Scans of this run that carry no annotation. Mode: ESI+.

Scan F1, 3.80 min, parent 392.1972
mz,intensity
89.061,47
102.066,8
133.088,100
144.077,26
160.049,10
166.089,13
177.115,15
179.132,7
221.139,10
233.102,6
238.048,7
279.725,7
283.185,6
299.069,7
307.991,11
310.001,7
347.165,7
349.812,8

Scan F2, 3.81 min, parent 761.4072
mz,intensity
140.066,10
177.114,6
219.155,5
374.079,6
536.674,5
600.751,6
622.026,8
663.440,6
685.130,7
705.972,6
759.145,6
759.300,10
759.398,100

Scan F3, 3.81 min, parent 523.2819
mz,intensity
89.062,43
180.103,20
199.098,13
219.129,16
261.133,15
289.083,15
291.173,15
333.204,13
343.071,14
370.081,13
411.140,15
414.195,15
481.145,13
498.778,15
520.271,78
520.766,100
521.253,37
521.765,16

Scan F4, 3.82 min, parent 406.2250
mz,intensity
89.061,35
133.087,27
144.079,14
177.112,22
381.697,12
403.210,40
403.711,100
404.213,28
404.713,10

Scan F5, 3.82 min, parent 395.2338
mz,intensity
87.046,6
89.061,96
90.065,6
102.069,4
122.065,4
131.073,6
133.087,100
134.090,8
144.078,30
166.091,9
177.113,58
178.117,6
188.105,5
221.140,20
261.133,5
271.121,5
331.174,4
375.200,4

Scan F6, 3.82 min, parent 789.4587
mz,intensity
133.085,100

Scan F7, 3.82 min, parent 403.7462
mz,intensity
87.045,10
89.061,82
133.087,100
144.078,49
166.091,24
177.114,49
196.087,24
218.099,28
221.139,13
233.070,14
240.112,37
262.124,22
277.097,21
284.141,20
306.155,13
321.122,14
381.197,90
381.699,30

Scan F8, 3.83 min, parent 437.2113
mz,intensity
163.029,6
189.043,8
207.055,12
233.070,19
251.082,19
277.097,19
278.103,5
326.147,7
348.160,6
370.176,15
392.187,40
392.690,15
403.208,16
406.218,83
406.718,27
414.199,100
414.702,33
415.207,6

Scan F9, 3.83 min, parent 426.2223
mz,intensity
89.059,89
138.096,48
144.077,100
193.069,55
195.062,79
200.147,42
203.025,50
273.129,39
278.044,38
317.066,39
328.168,40
407.172,40
417.204,63
423.203,66
423.710,76
424.172,40
424.215,60
424.244,49

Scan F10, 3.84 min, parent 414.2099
mz,intensity
89.060,49
90.065,45
124.078,55
129.056,60
133.084,57
138.094,84
147.036,44
148.046,47
177.112,52
188.070,46
246.127,45
259.083,52
273.122,100
277.113,50
327.072,53
392.190,59
393.214,57
398.171,62

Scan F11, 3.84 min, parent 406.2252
mz,intensity
89.061,40
133.087,41
144.078,14
403.210,57
403.711,100
404.212,36

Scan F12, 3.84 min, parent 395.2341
mz,intensity
87.045,4
89.061,100
90.064,4
102.067,5
122.064,4
131.072,4
133.087,88
134.089,9
144.078,29
166.092,11
177.113,43
188.105,4
221.139,10
265.164,4
271.121,6
272.130,4
331.171,4
375.201,6

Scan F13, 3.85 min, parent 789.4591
mz,intensity
89.062,100

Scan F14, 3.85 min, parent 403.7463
mz,intensity
89.060,76
133.087,100
144.077,42
166.091,22
177.115,41
207.053,12
218.099,14
221.137,12
233.071,14
240.113,18
251.081,16
262.125,17
277.100,16
284.141,13
321.122,15
359.185,14
381.197,63
381.702,18

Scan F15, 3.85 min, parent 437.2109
mz,intensity
99.045,8
133.086,6
207.055,6
233.072,12
251.082,22
277.094,17
303.108,6
348.161,6
370.177,8
392.186,26
392.688,6
403.208,11
406.217,68
406.719,24
407.228,8
414.199,100
414.702,29
415.200,6

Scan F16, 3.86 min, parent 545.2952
mz,intensity
89.061,16
95.049,13
133.087,32
177.112,19
239.155,9
243.127,9
261.130,12
287.151,12
349.185,10
393.208,14
436.715,11
448.097,12
496.168,10
542.279,100
542.777,75
543.271,24
543.343,9
543.762,10

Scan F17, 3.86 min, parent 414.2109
mz,intensity
73.029,4
87.045,9
89.061,88
90.064,5
102.068,8
124.081,4
131.071,7
133.087,100
134.090,5
138.094,6
144.078,24
166.090,10
177.112,41
221.138,13
261.135,4
303.149,4
305.163,4
391.203,3

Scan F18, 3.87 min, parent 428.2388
mz,intensity
89.061,34
133.087,33
144.077,18
177.114,17
425.223,91
425.724,100
426.226,28
426.725,13

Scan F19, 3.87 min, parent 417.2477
mz,intensity
80.055,4
87.045,4
89.061,93
90.064,5
102.069,5
124.083,4
131.072,4
133.087,100
134.091,7
144.078,40
166.091,16
177.113,54
178.118,4
188.103,5
221.140,16
265.165,5
283.176,4
331.176,4

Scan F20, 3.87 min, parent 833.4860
mz,intensity
133.088,100
177.114,82

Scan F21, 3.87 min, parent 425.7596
mz,intensity
89.061,80
122.066,13
133.087,100
144.078,40
166.091,30
174.075,9
177.112,48
188.104,17
196.088,12
210.116,9
218.100,11
221.139,12
240.117,16
262.125,11
277.094,13
403.211,42
403.710,18
404.211,11

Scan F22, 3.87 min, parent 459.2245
mz,intensity
207.056,6
233.069,13
251.083,14
277.098,13
321.124,5
326.144,5
370.180,4
392.186,11
414.199,23
414.707,8
425.218,7
428.232,100
428.733,31
429.235,6
436.213,76
436.717,43
437.216,7
437.716,4

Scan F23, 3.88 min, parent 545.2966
mz,intensity
89.060,49
130.057,16
133.086,99
135.075,17
155.072,34
175.097,26
177.113,47
199.097,25
243.123,23
338.175,18
393.216,19
410.027,16
437.225,17
441.083,17
542.276,100
542.780,85
543.283,70
543.765,18

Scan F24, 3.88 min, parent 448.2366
mz,intensity
89.060,28
140.080,26
144.078,39
159.095,34
180.102,100
193.066,28
195.066,33
221.139,24
224.092,25
304.668,23
325.117,46
356.160,24
363.160,26
428.232,34
437.235,24
445.219,68
446.180,30
446.219,27

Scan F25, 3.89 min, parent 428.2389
mz,intensity
89.061,44
133.087,31
144.077,13
177.113,12
403.208,13
403.711,10
425.222,83
425.723,100
426.225,29

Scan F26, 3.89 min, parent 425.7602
mz,intensity
89.061,74
133.087,100
144.079,41
166.090,38
177.114,73
188.105,13
196.088,15
210.119,11
218.101,14
221.140,16
240.114,15
254.146,11
262.126,29
284.139,16
321.126,14
403.211,53
403.712,21
404.209,15

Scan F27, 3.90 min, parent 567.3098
mz,intensity
87.043,9
89.061,15
131.073,7
133.087,13
177.112,17
199.096,7
243.126,8
261.126,5
305.190,7
393.210,5
437.242,10
477.213,6
481.259,9
499.340,6
564.290,100
564.792,43
565.222,9
565.292,23

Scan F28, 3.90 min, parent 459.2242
mz,intensity
133.089,15
166.089,11
207.056,10
233.071,20
251.083,14
277.097,15
348.157,7
370.170,8
370.681,9
414.198,33
414.702,9
425.224,13
428.232,93
428.732,51
429.229,8
436.214,100
436.716,34
457.223,6

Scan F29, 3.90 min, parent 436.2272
mz,intensity
73.029,6
87.044,5
89.061,100
102.068,12
122.064,8
124.079,6
131.069,5
133.087,84
134.090,7
144.078,25
166.091,12
177.113,47
221.138,18
265.085,12
265.166,5
305.159,6
375.200,4
436.223,46

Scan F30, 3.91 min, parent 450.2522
mz,intensity
89.061,24
133.087,23
144.078,12
166.091,12
177.113,11
447.236,100
447.737,75
448.239,24

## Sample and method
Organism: Homo sapiens
Instrument: maXis
Preparation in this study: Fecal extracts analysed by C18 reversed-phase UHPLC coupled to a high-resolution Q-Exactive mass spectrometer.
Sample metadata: clinical group: Crohn's disease; material: feces
Title: IBD Severity Part 2 Human Samples
Tags: Human, IBD, Fecal, Serum
Accession: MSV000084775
